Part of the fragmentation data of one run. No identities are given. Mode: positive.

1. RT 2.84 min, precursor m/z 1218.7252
peak_mz,rel_int
110.071,44
178.134,15
183.149,17
211.144,9
223.155,40
229.155,100
251.150,36
439.292,15
461.286,4
462.859,4
600.378,5
689.434,58
741.879,5
763.354,6

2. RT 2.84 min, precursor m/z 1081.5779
peak_mz,rel_int
155.189,3
230.215,3
296.137,3
342.144,12
439.196,32
552.280,100
942.656,3
1050.839,3

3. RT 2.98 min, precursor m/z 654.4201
peak_mz,rel_int
80.004,4
131.045,5
146.060,6
183.076,7
183.150,40
266.115,35
270.922,6
332.732,5
351.203,100
379.197,41
448.677,6
450.272,8
478.266,38
589.835,7

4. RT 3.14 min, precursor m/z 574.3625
peak_mz,rel_int
116.071,1
145.964,1
154.085,1
206.168,1
233.128,1
251.137,7
318.215,6
345.201,1
346.211,2
348.192,1
357.205,1
364.221,22
460.292,1
461.274,49
477.270,1
574.359,100

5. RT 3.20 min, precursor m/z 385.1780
peak_mz,rel_int
215.140,4
216.143,6
255.114,5
268.138,15
311.105,3
346.408,2
367.167,3
385.178,100

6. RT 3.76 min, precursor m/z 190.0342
peak_mz,rel_int
120.044,27
163.021,10
190.032,100

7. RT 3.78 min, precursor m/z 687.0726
peak_mz,rel_int
91.909,2
100.021,2
114.880,1
128.053,36
146.027,11
172.043,26
180.048,2
190.032,21
206.029,2
247.090,7
249.056,2
259.022,3
275.016,2
277.032,27
279.976,18
295.043,7
297.988,6
303.048,7
325.068,100
363.015,71
381.025,43
427.143,2
434.240,2
459.191,2
562.598,2
687.076,13

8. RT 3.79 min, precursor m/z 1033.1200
peak_mz,rel_int
339.006,3
347.050,21
351.011,5
352.016,14
384.996,100
403.007,52
406.748,2
488.993,4
574.015,4
692.275,3
709.058,61

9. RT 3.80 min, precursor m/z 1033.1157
peak_mz,rel_int
91.915,5
173.148,4
191.243,6
339.006,5
347.048,22
352.016,5
384.997,100
403.005,59
709.053,47
711.991,6
780.950,6
1007.054,7

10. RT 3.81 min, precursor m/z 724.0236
peak_mz,rel_int
114.008,2
128.031,2
168.009,18
168.091,2
235.084,2
400.969,100
433.949,11
622.973,8
649.318,2

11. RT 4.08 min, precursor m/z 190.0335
peak_mz,rel_int
112.980,5
120.045,14
149.023,6
190.032,100

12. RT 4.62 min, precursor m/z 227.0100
peak_mz,rel_int
155.061,2
156.068,56
157.076,1
164.026,10
191.037,100
192.045,33

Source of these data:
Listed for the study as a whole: Pseudomonas, Bacillus
MS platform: Q Exactive
Preparation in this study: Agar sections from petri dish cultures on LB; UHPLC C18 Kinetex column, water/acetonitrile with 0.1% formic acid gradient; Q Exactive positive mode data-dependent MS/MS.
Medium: LB agar
Time: 72 h
Project: Pseud Bac timecourse 2
Repository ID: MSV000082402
